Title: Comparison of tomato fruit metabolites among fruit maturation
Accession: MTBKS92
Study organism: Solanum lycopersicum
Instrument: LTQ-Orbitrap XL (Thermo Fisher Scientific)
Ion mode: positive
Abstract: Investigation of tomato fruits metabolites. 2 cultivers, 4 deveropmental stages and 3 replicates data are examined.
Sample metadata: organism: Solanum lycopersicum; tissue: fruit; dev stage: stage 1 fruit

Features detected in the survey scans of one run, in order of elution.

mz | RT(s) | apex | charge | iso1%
360.129 | 537 | 7.0e4 | - | -
360.165 | 537 | 4.1e4 | - | -
480.171 | 542 | 5.7e4 | 1 | 37
403.196 | 544 | 7.2e4 | 1 | 26
223.133 | 544 | 5.4e4 | - | -
327.056 | 544 | 5.0e4 | - | -
193.122 | 544 | 3.6e4 | - | -
450.197 | 548 | 1.1e5 | 1 | 23
185.117 | 548 | 4.2e4 | - | -
577.783 | 548 | 3.4e4 | - | -
352.160 | 548 | 3.2e4 | - | -
127.039 | 550 | 1.8e5 | - | -
167.070 | 552 | 6.5e4 | - | -
577.871 | 552 | 4.1e4 | - | -
325.113 | 552 | 3.9e4 | - | -
598.234 | 552 | 3.4e4 | - | -
577.925 | 552 | 3.0e4 | - | -
153.127 | 554 | 6.2e4 | - | -
199.190 | 554 | 6.1e4 | - | -
327.040 | 554 | 4.8e4 | - | -
171.138 | 554 | 4.0e4 | - | -
577.682 | 555 | 3.2e4 | - | -
307.176 | 557 | 8.6e4 | 1 | 21
199.192 | 557 | 4.9e4 | - | -
577.750 | 557 | 4.5e4 | - | -
577.827 | 557 | 3.4e4 | - | -
391.284 | 559 | 1.8e5 | - | -
293.161 | 559 | 2.9e4 | - | -
577.771 | 561 | 3.7e4 | - | -
475.192 | 563 | 3.5e4 | - | -
235.185 | 567 | 6.0e4 | - | -
343.102 | 567 | 4.8e4 | - | -
163.039 | 567 | 3.8e4 | - | -
413.141 | 568 | 1.1e5 | 1 | 15
181.050 | 568 | 9.2e4 | - | -
531.171 | 568 | 4.5e4 | - | -
281.099 | 568 | 3.6e4 | - | -
577.938 | 568 | 2.9e4 | - | -
167.013 | 570 | 4.4e4 | - | -
577.790 | 570 | 3.3e4 | - | -
577.915 | 570 | 3.0e4 | - | -
190.062 | 570 | 2.9e4 | - | -
248.128 | 572 | 4.2e4 | - | -
235.176 | 572 | 2.9e4 | - | -
398.202 | 574 | 8.7e4 | 1 | 16
436.342 | 574 | 6.7e4 | - | -
199.189 | 574 | 6.1e4 | - | -
177.055 | 574 | 5.1e4 | - | -
316.212 | 574 | 4.1e4 | - | -
376.160 | 575 | 3.9e4 | - | -
577.846 | 575 | 3.4e4 | - | -
327.044 | 577 | 3.9e4 | - | -
577.696 | 581 | 3.4e4 | - | -
379.136 | 582 | 3.6e4 | - | -
327.027 | 584 | 3.5e4 | - | -
258.170 | 584 | 3.2e4 | - | -
327.037 | 586 | 5.8e4 | - | -
165.055 | 588 | 4.6e4 | - | -
244.118 | 588 | 3.4e4 | - | -
127.039 | 590 | 1.9e5 | - | -
199.180 | 590 | 7.0e4 | - | -
153.127 | 590 | 6.2e4 | - | -
327.048 | 590 | 5.3e4 | - | -
195.065 | 592 | 8.7e4 | - | -
374.144 | 592 | 6.3e4 | - | -
344.134 | 592 | 4.2e4 | - | -
291.174 | 596 | 4.2e4 | - | -
366.177 | 596 | 3.2e4 | - | -
199.180 | 598 | 5.8e4 | - | -
131.086 | 601 | 8.0e4 | - | -
327.031 | 601 | 4.0e4 | - | -
411.162 | 601 | 3.7e4 | - | -
434.238 | 603 | 5.8e4 | - | -
191.107 | 603 | 5.1e4 | - | -
389.181 | 603 | 3.8e4 | - | -
214.067 | 603 | 3.1e4 | - | -
190.056 | 607 | 3.5e4 | - | -
577.747 | 607 | 3.0e4 | - | -
577.773 | 607 | 2.9e4 | - | -
360.129 | 608 | 5.5e4 | - | -
577.826 | 608 | 4.0e4 | - | -
577.888 | 608 | 3.0e4 | - | -
274.165 | 608 | 3.0e4 | - | -
582.239 | 612 | 8.6e4 | 1 | 32
190.063 | 612 | 3.1e4 | - | -
199.187 | 613 | 6.1e4 | - | -
181.050 | 613 | 4.6e4 | - | -
190.067 | 613 | 3.7e4 | - | -
190.074 | 613 | 3.3e4 | - | -
578.017 | 613 | 3.3e4 | - | -
190.060 | 613 | 3.3e4 | - | -
822.303 | 613 | 3.1e4 | - | -
190.046 | 613 | 3.0e4 | - | -
190.041 | 613 | 3.0e4 | - | -
327.042 | 615 | 6.0e4 | - | -
355.126 | 615 | 4.1e4 | - | -
578.080 | 615 | 3.9e4 | - | -
190.053 | 615 | 3.6e4 | - | -
626.229 | 616 | 1.9e5 | 1 | 27
295.102 | 616 | 1.3e5 | 1 | 17
